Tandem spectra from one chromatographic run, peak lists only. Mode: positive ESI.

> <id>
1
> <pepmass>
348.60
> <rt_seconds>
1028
Product m/z	RA
57.0673	12.1
69.0695	14.0
73.0439	13.4
95.0842	12.0
98.9808	33.3
109.0983	13.6
164.9156	22.1
164.9192	25.0
186.9087	16.8
186.9145	11.3
192.0934	32.1
192.0993	25.8
203.0495	16.3
203.0535	15.7
203.0575	17.0
210.1091	100.0
211.1094	12.6
211.1135	11.1
266.9965	11.5
310.3439	19.1
326.9592	15.4
326.9642	17.6
327.0759	22.1
327.0861	19.8
328.0745	11.0
330.3311	15.9
330.3362	17.4
331.2145	12.6
334.2310	11.1
336.2512	16.7
337.2353	13.0
337.2482	12.9
339.2904	10.9
339.3008	13.7
339.3086	11.4
340.3540	15.4

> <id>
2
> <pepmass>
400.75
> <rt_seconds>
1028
Product m/z	RA
73.0463	12.8
109.0998	11.9
164.9192	56.7
164.9246	27.8
164.9300	20.7
180.8913	18.2
180.8989	12.3
186.9049	14.8
186.9087	21.5
283.2616	100.0
283.2781	16.2
284.2642	27.4
284.2713	25.9
306.8396	11.2
306.8519	10.7
311.2868	12.0
311.2943	11.2
327.0709	14.7
327.0785	16.2
354.3401	11.1
369.1201	10.9
372.3393	12.8
372.3447	10.9
372.3501	12.6
373.2636	14.0
383.1709	10.7
383.1984	10.9
385.1768	11.3
385.2346	12.0
394.3195	12.3
394.3362	10.7
395.2343	13.0
395.2706	11.8
399.1680	15.0
399.1736	19.8
399.1820	19.8

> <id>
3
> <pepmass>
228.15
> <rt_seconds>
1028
Product m/z	RA
55.0525	79.6
57.0652	32.8
57.0684	100.0
57.0705	68.4
67.0533	39.9
77.0372	57.2
79.0536	58.7
81.0684	44.9
91.0514	71.9
93.0677	64.7
93.0704	68.2
95.0842	42.5
105.0674	92.8
107.0465	42.1
107.0828	31.1
109.0998	34.2
115.0529	36.3
117.0688	40.9
119.0839	61.4
121.0621	46.0
121.0651	55.4
131.0833	36.1
133.0968	46.3
133.1001	52.8
141.0691	55.1
142.0696	34.2
142.0730	33.1
145.0619	47.4
146.0680	50.8
146.0731	45.9
161.0928	76.6
161.0964	82.8
185.0977	31.2
203.1017	38.7
203.1057	44.9
215.1242	35.1

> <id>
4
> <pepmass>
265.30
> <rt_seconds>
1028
Product m/z	RA
55.0525	34.4
55.0546	29.6
57.0684	100.0
57.0705	50.4
67.0521	45.3
71.0837	28.3
81.0658	32.8
81.0684	36.6
95.0829	52.8
95.0870	33.4
105.0674	29.1
107.0872	29.1
109.0984	38.8
109.1028	30.8
119.0808	31.4
119.0839	55.6
121.0991	46.3
131.0801	42.6
131.0865	34.0
133.0952	32.3
133.1017	37.2
135.1142	29.9
147.1150	45.8
147.1184	35.8
159.1105	35.7
159.1176	67.2
177.0846	32.6
217.1550	37.5
217.1612	31.4
235.1679	55.8
235.1743	30.1
241.1558	46.9
256.2570	41.9
256.2660	91.6
259.1686	32.1
263.2343	32.9

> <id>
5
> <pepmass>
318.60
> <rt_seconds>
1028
Product m/z	RA
55.0525	40.2
57.0684	45.5
95.0815	40.2
98.9808	73.6
135.0424	64.8
152.0579	47.2
153.0635	44.9
154.1196	61.3
161.0928	58.6
164.9211	58.9
180.8971	32.0
186.9108	52.8
215.0253	44.0
228.0983	40.2
251.0477	32.0
267.0815	40.2
311.2969	45.5
312.3182	53.1
312.3604	100.0
312.3703	63.3
314.2861	50.4
314.3459	40.2
315.1827	45.8

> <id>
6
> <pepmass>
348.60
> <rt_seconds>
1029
Product m/z	RA
57.0684	12.2
98.9850	27.7
119.0823	12.0
164.9229	32.3
180.8933	12.9
192.0974	22.1
203.0556	23.0
210.1072	100.0
211.1095	15.9
310.3490	26.0
326.9619	20.0
327.0736	19.3
328.0797	11.6
328.3493	11.7
334.2337	15.9
335.2302	12.6
339.2958	19.2

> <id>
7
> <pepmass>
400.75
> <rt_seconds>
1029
Product m/z	RA
57.0684	8.9
164.9157	28.7
164.9211	38.5
164.9301	16.7
164.9337	9.4
180.8914	11.7
180.9028	8.9
186.9088	11.9
186.9146	9.4
283.2641	100.0
283.2783	26.5
284.2620	19.4
284.2668	21.8
306.8546	9.1
324.3222	8.8
327.0761	12.7
327.0863	21.5
369.1284	8.9
372.3422	10.4
372.3503	11.6
373.2746	10.6
379.2161	12.2
381.2555	10.0
383.1821	9.8
391.2842	10.2
392.3012	9.0
394.3224	9.4
394.3364	8.9
394.3448	9.3
395.2541	8.5
395.2569	8.5
395.2625	8.9
395.2792	9.8
399.1710	10.2
399.1766	10.1
399.1850	12.4

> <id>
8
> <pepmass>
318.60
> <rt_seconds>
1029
Product m/z	RA
57.0674	27.0
67.0521	27.7
91.0501	24.2
95.0829	31.0
98.9864	100.0
109.0969	26.8
135.0392	41.8
152.0648	24.2
153.0687	36.5
154.1196	27.1
161.0928	52.7
164.9193	28.2
186.9069	24.2
215.0233	37.6
251.0500	29.3
311.2845	24.0
312.3083	24.0
312.3281	29.8
312.3578	54.3
313.2417	24.0
313.3610	24.0
314.2861	36.2
314.3409	24.2

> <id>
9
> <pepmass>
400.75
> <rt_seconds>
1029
Product m/z	RA
57.0684	25.2
71.0837	13.4
89.0572	20.2
89.0612	19.9
109.0984	15.3
109.0998	15.3
133.0855	13.7
149.0247	19.2
154.1231	12.5
164.9193	42.9
164.9229	44.2
164.9301	16.0
180.8914	14.7
180.8971	12.3
283.2617	100.0
283.2688	80.5
283.2759	18.8
284.2596	20.7
284.2644	15.3
284.2691	21.1
284.2738	16.9
311.3018	12.4
327.0685	14.7
327.0736	16.4
327.0786	21.3
327.0837	28.3
369.1230	13.5
374.2707	13.4
383.1958	12.6
394.3197	14.7
394.3252	14.3
395.2318	15.2
395.2373	15.3
399.1654	14.6
399.1766	14.4
399.1850	16.0

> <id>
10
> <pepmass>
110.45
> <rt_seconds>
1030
Product m/z	RA
51.0211	8.7
53.0370	4.6
55.0535	15.8
55.0566	4.6
56.0496	2.5
57.0323	3.2
57.0694	3.5
58.0642	100.0
59.0708	25.3
62.9275	31.5
62.9620	2.5
64.9242	5.6
64.9264	5.2
65.0373	10.2
66.0317	4.4
67.0520	12.2
69.0426	4.3
69.0461	2.4
69.0671	3.1
69.0706	2.1
70.0647	3.7
77.0371	11.3
79.0523	7.6
79.0535	7.6
80.9722	12.3
81.0683	3.0
86.0948	2.3
91.0513	12.3
91.0553	7.5
93.0432	12.3
98.9835	2.3
103.9507	2.5
103.9536	3.0
103.9565	3.6
105.0673	4.1
108.0670	2.3

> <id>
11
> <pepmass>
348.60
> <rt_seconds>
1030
Product m/z	RA
69.0683	12.8
98.9821	39.9
98.9849	20.5
164.9155	41.6
164.9209	28.6
192.0952	22.8
203.0454	35.6
203.0514	31.9
210.1008	30.0
210.1069	100.0
210.1130	91.4
210.1171	38.4
211.1093	15.5
211.1133	14.8
310.3362	18.9
310.3412	31.1
310.3461	28.3
310.3560	14.7
326.9538	13.9
326.9615	18.3
326.9742	14.1
327.0732	32.0
327.0833	15.3
328.0844	14.4
330.3258	13.3
330.3411	17.9
334.2281	12.8
335.2246	12.3
336.2510	13.1
337.2376	12.0
338.2618	13.5
339.2953	13.5
339.3031	16.0
339.3083	12.1

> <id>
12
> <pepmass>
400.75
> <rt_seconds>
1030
Product m/z	RA
73.0439	8.5
109.0968	12.0
142.9325	9.4
164.9173	60.2
180.8950	14.7
186.9124	10.3
202.8854	9.2
283.2637	100.0
284.2664	30.5
306.8517	13.0
310.3041	8.5
311.2891	12.2
327.0757	19.0
372.3499	9.4
375.2920	8.7
379.2430	9.2
385.2260	12.3
394.3331	14.2
395.2452	20.3
395.2815	9.1
399.1817	14.4

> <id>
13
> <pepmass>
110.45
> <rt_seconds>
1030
Product m/z	RA
51.0211	5.7
53.0360	3.9
55.0535	14.5
56.0475	2.1
56.9401	2.5
57.0312	2.9
57.0673	2.8
58.0642	100.0
59.0719	35.2
62.9275	37.8
62.9598	3.1
64.9264	11.3
65.0373	12.8
66.0317	6.7
66.0386	2.2
67.0543	10.3
69.0426	7.9
69.0473	2.4
69.0706	2.1
70.0635	4.2
77.0371	14.3
79.0523	9.5
80.0477	3.0
80.9710	15.1
80.9773	3.6
81.0670	3.0
81.0695	2.7
91.0527	14.2
92.0480	2.4
93.0432	15.3
96.0764	2.8
98.9835	3.2
103.0524	2.8
103.9522	3.8
105.0687	2.8
106.0625	2.1

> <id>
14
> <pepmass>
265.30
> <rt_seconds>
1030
Product m/z	RA
55.0535	35.8
57.0683	97.7
67.0543	40.5
81.0683	54.9
81.0708	35.7
91.0527	39.7
95.0814	39.7
95.0841	36.8
105.0687	40.2
107.0827	42.5
109.0997	34.6
119.0822	49.1
119.0852	35.3
131.0799	39.9
131.0831	57.5
131.0863	39.2
133.0966	67.8
143.0802	46.7
143.0869	36.8
147.1182	34.6
157.0998	47.7
159.0784	37.9
159.1085	38.4
159.1138	89.6
159.1174	58.4
179.1020	40.2
183.1127	50.9
217.1568	100.0
217.1609	61.9
235.1676	89.6
235.1719	71.3
241.1533	68.3
241.1576	87.7
256.2589	71.7
256.2971	46.1
259.1661	43.2

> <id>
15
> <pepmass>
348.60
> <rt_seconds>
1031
Product m/z	RA
58.0621	12.6
69.0683	12.6
73.0451	12.0
81.0683	11.3
98.9807	25.9
119.0837	12.9
164.9137	18.2
164.9173	23.5
164.9245	31.5
164.9299	17.9
185.0401	12.9
192.0914	14.0
192.0991	19.1
203.0454	14.1
203.0514	28.1
203.0554	19.8
210.1069	100.0
210.1130	78.2
210.1212	22.3
211.1133	20.0
310.3387	26.4
310.3436	27.4
310.3560	17.5
311.3460	11.2
326.9615	16.3
326.9665	23.9
326.9716	16.4
327.0681	13.7
327.0732	30.3
327.0782	28.1
327.0858	21.6
328.0793	17.5
328.3590	13.7
330.3334	17.4
331.2092	17.0
337.2325	13.5

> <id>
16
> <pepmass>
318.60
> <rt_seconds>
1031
Product m/z	RA
57.0673	40.0
77.0371	28.4
81.0670	28.4
89.0558	28.4
95.0842	48.6
98.9822	100.0
109.1027	35.9
135.0424	66.8
152.0595	28.2
153.0652	36.9
154.1177	54.0
154.1247	29.5
161.0945	67.0
164.9138	28.2
164.9282	32.6
180.8989	29.5
186.9087	41.1
215.0231	48.6
251.0498	29.2
311.2917	32.4
312.3254	28.2
312.3676	59.3
313.0900	28.4
313.3583	28.2
314.2809	45.8

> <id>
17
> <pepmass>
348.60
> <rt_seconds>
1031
Product m/z	RA
55.0514	11.9
57.0684	15.6
98.9808	25.2
98.9836	26.0
98.9863	19.7
121.0990	12.2
153.0669	19.2
164.9138	25.9
164.9228	47.5
164.9264	18.8
164.9300	14.0
180.8951	11.8
185.0403	13.2
186.9125	17.3
192.0973	26.0
192.1031	14.2
194.1105	14.0
203.0455	20.4
203.0495	26.7
203.0535	24.9
210.1071	100.0
211.1053	12.8
211.1094	15.9
211.1175	15.5
310.3488	44.3
326.9591	15.6
326.9667	16.4
327.0708	16.4
327.0784	23.6
328.0744	12.7
328.0820	12.8
330.3311	17.7
330.3362	15.6
335.2223	14.0
337.2378	17.1

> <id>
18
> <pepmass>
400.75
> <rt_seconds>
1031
Product m/z	RA
73.0439	10.4
95.0801	9.7
95.0855	11.1
164.9138	24.8
164.9192	48.8
164.9282	25.8
180.8913	12.0
180.8951	12.6
180.9007	12.7
184.8913	10.4
186.9068	21.6
186.9125	10.7
283.2639	100.0
283.2710	48.7
284.2618	19.7
284.2689	18.7
306.8519	10.0
310.3067	19.3
311.2991	10.5
311.3091	10.9
327.0657	10.1
327.0708	12.3
327.0759	13.1
327.0835	11.6
369.1201	10.6
373.2635	11.0
373.2690	13.1
379.2350	9.9
383.1791	10.7
385.1712	10.2
385.2345	16.5
387.2513	10.2
395.2426	12.3
398.2401	11.1
399.1819	23.8
399.1903	15.5

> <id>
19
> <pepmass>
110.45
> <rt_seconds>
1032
Product m/z	RA
50.0134	2.7
51.0211	6.3
51.0231	6.5
53.0360	2.6
53.0381	4.2
55.0171	2.5
55.0535	16.0
56.0485	3.1
57.0323	3.0
57.0345	3.4
58.0642	100.0
59.0709	26.5
62.9275	30.7
62.9587	3.2
62.9621	3.4
64.9265	11.6
65.0374	15.2
65.0408	3.8
66.0329	5.7
67.0521	12.2
69.0415	3.8
69.0438	4.4
69.0660	2.7
69.0683	6.0
77.0371	13.9
79.0523	11.7
80.0477	2.8
80.9723	13.0
81.0696	2.9
91.0527	15.4
91.0554	13.1
93.0433	12.5
98.9822	2.6
103.9508	2.9
103.9537	4.7
106.0625	2.4

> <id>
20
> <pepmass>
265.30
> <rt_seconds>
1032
Product m/z	RA
55.0525	30.2
55.0546	31.4
57.0673	81.1
57.0694	51.8
81.0696	36.3
91.0500	29.9
93.0690	41.3
95.0842	37.5
105.0659	35.0
105.0688	33.8
119.0838	37.0
131.0800	34.4
131.0832	84.4
133.0951	32.6
133.0999	45.1
143.0836	52.2
159.0768	36.9
159.1104	47.8
159.1157	88.7
177.0882	29.3
177.0919	39.0
179.1077	29.4
217.1548	53.4
217.1590	76.4
235.1656	71.0
235.1720	54.8
235.1763	46.8
241.1534	84.4
241.1578	100.0
241.1730	34.4
242.1616	29.2
256.2591	62.1
256.2636	84.6
256.2703	53.2
256.3018	32.2
259.1685	34.4

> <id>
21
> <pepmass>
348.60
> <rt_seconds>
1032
Product m/z	RA
57.0684	14.0
73.0463	9.7
95.0828	10.5
98.9822	54.2
109.0983	8.5
143.0836	8.4
164.9192	19.0
164.9228	22.4
164.9300	8.4
180.8894	9.3
192.0895	10.2
192.0954	18.3
192.0992	20.0
192.1031	14.9
203.0515	14.6
210.1091	100.0
210.1152	49.7
211.1135	10.1
211.1175	9.9
266.9987	11.0
310.3364	11.6
310.3438	15.3
310.3562	11.7
326.9566	8.4
326.9642	12.8
327.0683	9.7
327.0784	16.7
327.0835	13.5
330.3362	11.1
331.1991	8.2
331.2043	8.3
335.2120	8.5
335.2223	9.6
335.2274	8.9
336.2512	9.0
337.2352	9.0

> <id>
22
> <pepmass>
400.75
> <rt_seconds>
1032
Product m/z	RA
57.0684	20.2
121.1021	8.6
133.0643	9.7
164.9156	27.6
164.9210	36.5
164.9246	28.9
164.9300	16.6
180.8913	11.5
180.8989	9.4
184.8837	9.5
186.9087	13.3
283.2521	32.0
283.2639	100.0
283.2710	52.0
283.2757	30.2
284.2571	10.2
284.2642	14.8
284.2689	14.2
311.2892	9.1
311.2942	9.1
311.3016	10.2
327.0708	10.9
327.0784	11.0
369.1254	10.7
373.2662	8.9
373.2716	9.4
383.3027	8.2
385.2290	11.3
385.2401	8.8
385.2896	8.5
393.3054	8.0
394.3278	9.2
395.2398	9.8
395.2482	8.8
399.1623	10.1
399.1791	11.6

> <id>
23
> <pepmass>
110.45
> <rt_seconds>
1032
Product m/z	RA
51.0210	5.1
51.0230	5.1
53.0380	3.4
55.0170	3.1
55.0524	15.7
56.0506	2.2
57.0323	3.1
57.0683	2.7
58.0642	100.0
59.0719	23.3
62.9275	25.8
62.9609	3.6
62.9631	2.8
64.9264	6.6
65.0373	8.7
66.0328	4.2
67.0531	7.8
67.0554	5.5
69.0425	3.4
69.0449	3.9
69.0670	2.4
69.0694	2.3
70.0646	3.3
77.0370	13.1
77.0395	10.8
77.0419	3.9
79.0522	8.0
80.0489	2.2
80.9722	10.6
81.0657	2.4
86.0960	2.9
91.0526	12.0
93.0432	9.5
96.0804	2.2
103.9492	2.1
103.9521	3.4

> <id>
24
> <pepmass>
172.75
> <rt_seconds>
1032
Product m/z	RA
55.0524	100.0
57.0683	36.2
62.9275	47.8
64.9253	26.0
67.0531	89.6
70.0634	31.9
77.0370	62.0
79.0522	36.2
79.0560	22.2
81.0682	25.5
88.0741	24.2
91.0526	63.5
93.0689	20.4
95.0827	22.7
105.0312	39.0
105.0686	64.3
107.0478	31.3
107.0507	26.4
109.0996	27.0
115.0527	29.1
117.0701	24.2
119.0836	21.5
121.0634	55.5
128.0582	24.1
128.0630	24.0
131.0461	43.8
131.0493	28.5
132.0976	27.6
133.0998	23.2
135.0438	41.6
145.0600	31.0
145.0633	34.5
146.0694	52.9
146.0728	65.8
161.0943	77.5
161.0996	42.7

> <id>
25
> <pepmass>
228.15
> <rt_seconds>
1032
Product m/z	RA
55.0535	91.5
57.0662	40.7
57.0683	55.0
58.0642	40.6
67.0531	38.8
77.0370	61.6
79.0522	58.8
81.0682	37.7
91.0539	72.7
93.0689	84.2
95.0813	35.7
105.0686	66.2
105.0715	44.7
107.0478	51.0
107.0826	31.7
109.0996	32.9
111.0437	33.5
115.0527	34.4
117.0655	32.9
117.0686	30.9
119.0821	34.3
121.0618	56.8
133.0982	42.5
133.1014	44.0
141.0689	34.0
145.0616	44.1
146.0660	37.5
146.0711	51.5
146.0745	36.1
155.0688	33.5
161.0943	99.7
161.0978	100.0
185.0954	38.5
203.1053	66.4
203.1093	53.6
215.1258	41.0

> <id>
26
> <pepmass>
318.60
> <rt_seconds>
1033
Product m/z	RA
57.0694	34.7
77.0358	24.5
77.0370	24.5
85.0986	24.5
89.0570	24.5
91.0513	24.5
91.0526	24.5
98.9792	55.2
98.9820	67.3
98.9848	80.2
98.9876	41.4
109.0967	24.5
109.0996	30.9
135.0438	83.5
152.0628	40.6
153.0667	37.6
153.0719	30.6
154.1193	43.2
154.1245	32.7
161.0889	49.8
161.0943	100.0
180.8930	30.9
184.8873	33.3
186.9046	30.9
215.0208	33.6
215.0270	34.7
251.0450	39.2
311.2839	34.2
311.2938	32.4
312.3250	47.1
312.3325	40.3
312.3622	73.6
312.3672	64.2
312.3746	48.2
314.2805	32.7
314.2880	32.7

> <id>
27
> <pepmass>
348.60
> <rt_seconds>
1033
Product m/z	RA
73.0450	19.2
83.0827	16.3
98.9806	29.7
109.0982	14.1
154.1175	14.5
164.9172	51.6
185.0419	16.1
186.9104	19.1
192.1010	39.3
203.0553	34.5
210.1129	100.0
211.1132	20.0
310.3533	25.4
326.9663	25.0
327.0704	25.7
327.0882	18.8
330.3307	21.0
331.2064	24.3
335.2167	19.9

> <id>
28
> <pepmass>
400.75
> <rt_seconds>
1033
Product m/z	RA
57.0694	16.1
95.0841	14.3
109.1011	13.7
109.1040	13.8
149.0210	16.2
164.9172	37.1
164.9208	40.4
164.9244	28.0
164.9316	19.7
180.8892	13.2
180.9024	19.3
186.9085	16.1
283.2588	100.0
283.2683	84.1
283.2801	12.9
284.2686	26.3
306.8540	11.6
311.2914	13.9
311.3012	12.4
327.0755	20.4
327.0856	17.7
349.2265	14.9
349.2396	16.4
372.3442	11.8
373.2739	12.0
381.2602	12.9
383.3078	12.7
385.2258	12.1
385.2313	15.4
385.2396	12.8
390.2956	13.4
394.3245	16.6
395.2394	16.0
395.2477	15.2
399.1731	12.7
399.1815	11.7

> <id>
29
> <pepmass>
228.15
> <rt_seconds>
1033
Product m/z	RA
55.0524	81.2
57.0683	60.8
67.0508	32.2
71.0835	31.9
77.0358	59.8
79.0510	42.9
79.0547	48.4
81.0695	45.5
83.0481	41.2
91.0526	95.9
93.0676	79.0
93.0703	100.0
95.0841	33.6
105.0672	70.9
107.0478	41.2
115.0542	32.3
119.0836	35.4
119.0867	31.4
121.0603	44.0
121.0634	56.5
121.0665	51.8
128.0614	45.5
129.0673	32.0
133.0966	39.9
133.1014	38.3
141.0672	31.7
145.0600	40.9
145.0650	50.2
146.0677	38.9
146.0711	33.7
155.0688	33.8
155.0723	33.2
161.0943	99.5
203.1033	32.1
203.1073	44.2
215.1258	45.2

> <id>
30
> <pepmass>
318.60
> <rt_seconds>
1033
Product m/z	RA
57.0673	31.8
77.0346	23.1
77.0383	35.5
95.0827	24.4
98.9792	58.0
98.9820	100.0
98.9848	64.5
105.0672	20.5
109.0967	40.0
109.1026	20.4
135.0422	39.9
135.0471	22.3
152.0576	21.6
152.0610	22.3
153.0685	28.6
153.0719	20.4
154.1193	20.4
154.1263	25.3
161.0907	35.1
161.0961	51.7
164.9172	20.4
164.9244	23.7
186.9123	20.5
186.9162	23.2
215.0188	22.0
215.0249	23.5
215.0332	20.4
228.0894	20.5
251.0473	20.5
312.3225	23.2
312.3275	23.8
312.3523	30.1
312.3573	42.0
312.3622	49.2
312.3697	31.8
314.2805	26.7

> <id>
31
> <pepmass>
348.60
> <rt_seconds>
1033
Product m/z	RA
55.0524	12.1
57.0683	12.1
81.0682	10.6
98.9806	41.5
164.9208	19.6
164.9280	20.5
185.0381	20.6
186.9085	12.8
186.9123	11.5
186.9142	11.5
192.0990	27.3
203.0493	21.5
203.0533	29.4
210.1068	100.0
210.1129	74.8
211.1071	13.4
211.1173	12.1
310.3484	18.9
310.3558	22.7
326.9663	15.2
326.9714	10.9
326.9765	11.1
327.0704	13.2
327.0780	22.4
327.0856	16.2
327.0907	14.4
328.0791	16.5
328.0867	14.9
330.3333	10.7
330.3409	10.7
331.2090	17.4
334.2305	11.5
335.2296	22.6
338.2616	13.1

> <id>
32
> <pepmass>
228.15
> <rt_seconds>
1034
Product m/z	RA
55.0503	29.6
55.0545	52.9
57.0694	90.5
67.0531	49.0
77.0382	67.0
79.0497	34.2
79.0547	63.3
81.0682	54.5
83.0468	29.8
91.0526	100.0
91.0566	42.0
93.0675	70.9
95.0840	42.7
105.0643	43.8
105.0686	58.8
107.0478	62.0
107.0841	31.6
109.1011	31.2
111.0437	29.9
115.0511	34.9
117.0686	29.2
119.0821	47.5
119.0851	33.3
119.0882	36.1
121.0618	49.5
121.0989	45.5
129.0689	30.9
133.0981	43.4
161.0889	33.1
161.0925	61.2
161.0960	71.9
165.0524	32.5
165.0560	35.3
203.1052	40.6
215.1196	44.6
215.1237	35.2

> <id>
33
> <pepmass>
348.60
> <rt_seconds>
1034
Product m/z	RA
55.0524	11.2
57.0672	12.3
57.0704	11.3
69.0682	10.6
73.0438	13.2
98.9820	33.6
119.0836	10.7
123.1139	10.2
164.9189	34.4
164.9243	24.5
164.9315	10.5
185.0381	15.5
192.0970	28.8
192.1009	16.5
192.1048	15.9
203.0492	27.0
203.0592	16.5
210.1027	34.5
210.1108	100.0
216.0285	12.3
310.3434	20.3
310.3508	16.0
326.9586	16.9
326.9662	22.3
326.9713	14.6
327.0728	14.2
327.0779	11.4
327.0830	11.6
327.0881	11.6
327.9697	10.5
328.0790	10.9
330.3255	10.7
331.2114	14.8
335.2166	11.4
336.2558	10.4
338.2796	17.9

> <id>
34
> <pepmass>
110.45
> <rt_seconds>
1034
Product m/z	RA
51.0220	10.4
53.0380	4.1
55.0535	17.4
56.0474	2.5
57.0301	2.6
57.0322	2.6
57.0694	3.3
58.0642	100.0
59.0719	23.0
62.9286	35.5
62.9597	2.9
64.9253	6.6
64.9275	8.1
65.0373	10.8
66.0339	5.2
67.0520	11.8
69.0425	3.9
69.0449	3.6
69.0647	2.9
69.0682	3.0
70.0658	3.1
77.0370	15.1
79.0522	9.3
80.0476	2.4
80.0501	3.2
80.9734	12.0
81.0682	2.2
81.0720	2.4
86.0947	2.7
91.0526	11.4
92.0560	2.7
93.0432	11.5
95.0827	2.5
98.9834	2.4
103.9521	4.9
108.0654	3.0

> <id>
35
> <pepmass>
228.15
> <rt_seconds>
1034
Product m/z	RA
55.0524	90.4
57.0683	61.5
57.0704	59.0
58.0631	41.0
58.0652	34.2
67.0531	52.0
69.0670	37.5
77.0358	93.2
79.0497	48.1
79.0535	83.9
79.0560	32.6
81.0669	75.0
81.0694	44.0
83.0481	42.4
91.0553	68.5
93.0689	100.0
95.0827	44.8
95.0854	35.2
98.9834	37.5
105.0672	69.5
107.0448	33.9
109.1025	39.6
111.0422	33.6
119.0484	40.9
119.0821	34.7
119.0851	38.6
120.0553	38.4
121.0602	44.0
133.0981	56.2
133.1030	38.3
161.0925	79.8
161.0978	44.4
165.0524	37.2
165.0560	38.9
215.1237	40.0
224.1230	32.4

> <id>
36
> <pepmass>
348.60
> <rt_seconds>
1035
Product m/z	RA
95.0827	15.3
98.9835	35.6
98.9863	13.9
164.9191	43.1
164.9227	28.1
164.9281	17.3
164.9317	14.4
185.0382	13.3
186.9105	15.7
192.0933	15.2
192.0991	34.3
192.1030	19.4
203.0474	17.0
203.0514	16.9
203.0554	15.9
210.1069	95.9
210.1110	100.0
210.1191	32.2
211.1133	14.7
310.3090	13.3
310.3461	17.0
326.9589	19.5
326.9640	20.3
326.9716	14.1
327.0681	15.7
327.0757	21.8
327.0808	25.9
328.0742	13.4
328.0818	20.3
328.0869	14.3
330.3360	19.7
331.2041	18.8
332.3266	15.5
332.3368	14.4
334.2307	13.5
335.2246	16.0

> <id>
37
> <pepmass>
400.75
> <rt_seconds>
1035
Product m/z	RA
164.9191	58.8
164.9227	46.5
164.9299	36.9
180.8912	19.4
184.8836	15.6
186.9105	18.0
186.9144	32.5
283.2590	100.0
283.2708	76.7
283.2779	21.9
284.2569	22.1
284.2664	31.8
284.2735	17.9
306.8468	16.0
306.8591	18.5
310.3090	16.8
310.3140	15.6
327.0706	17.2
327.0782	18.2
354.3319	14.9
372.3417	17.3
373.2687	15.3
383.3135	15.7
385.2288	14.9
385.2343	18.6
387.2262	21.0
390.2875	16.7
394.3247	15.4
394.3331	19.2
395.2368	15.6
395.2675	23.7
395.2731	21.2
395.2787	17.2
399.1705	25.6
399.1789	25.4
399.1901	18.2

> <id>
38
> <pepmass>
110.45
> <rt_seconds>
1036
Product m/z	RA
50.0143	2.4
51.0221	8.1
53.0360	2.6
55.0171	3.5
55.0525	14.6
55.0545	12.7
56.0485	2.8
57.0323	3.3
58.0642	100.0
59.0708	31.8
62.9286	31.2
62.9620	3.2
64.9253	6.9
65.0373	12.9
66.0306	3.8
66.0329	4.3
67.0532	9.6
69.0414	3.7
69.0449	3.6
69.0671	2.6
69.0706	2.7
70.0647	2.5
77.0371	13.9
77.0408	7.5
79.0523	8.9
80.0452	2.3
80.9722	13.8
81.0708	2.6
86.0961	3.2
91.0527	10.2
93.0432	12.0
93.0500	3.8
98.9821	2.5
98.9849	3.0
103.9565	3.7
108.0640	2.3

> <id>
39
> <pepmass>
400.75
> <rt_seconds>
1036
Product m/z	RA
133.0853	11.7
164.9209	52.5
180.8950	13.4
184.8836	12.0
186.9105	17.6
283.2637	100.0
284.2687	30.3
306.8665	14.1
311.2990	11.1
327.0782	24.8
372.3580	14.9
373.2606	16.4
383.3245	11.3
385.2371	14.8
391.2893	12.1
394.3247	13.0
395.2452	11.4
395.2731	20.6
399.1705	20.7
399.1873	16.6
399.2434	11.4

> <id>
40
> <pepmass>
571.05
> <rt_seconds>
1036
Product m/z	RA
89.0571	33.3
133.0853	63.4
164.9227	100.0
180.8912	49.1
232.0735	33.8
306.8492	49.3
322.8345	43.1
328.8451	36.6
448.7945	33.3
531.2609	60.2
533.2430	34.5
533.2786	32.6
535.2352	49.3
539.2733	36.4
545.2719	54.4
547.2208	43.8
547.2372	51.6
561.2397	38.2

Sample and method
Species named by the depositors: Water
Preparation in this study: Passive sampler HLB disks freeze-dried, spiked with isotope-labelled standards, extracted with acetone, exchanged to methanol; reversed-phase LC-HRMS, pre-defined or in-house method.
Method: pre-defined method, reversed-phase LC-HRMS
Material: drinking water passive sampler extract
Keywords: Network
Accession: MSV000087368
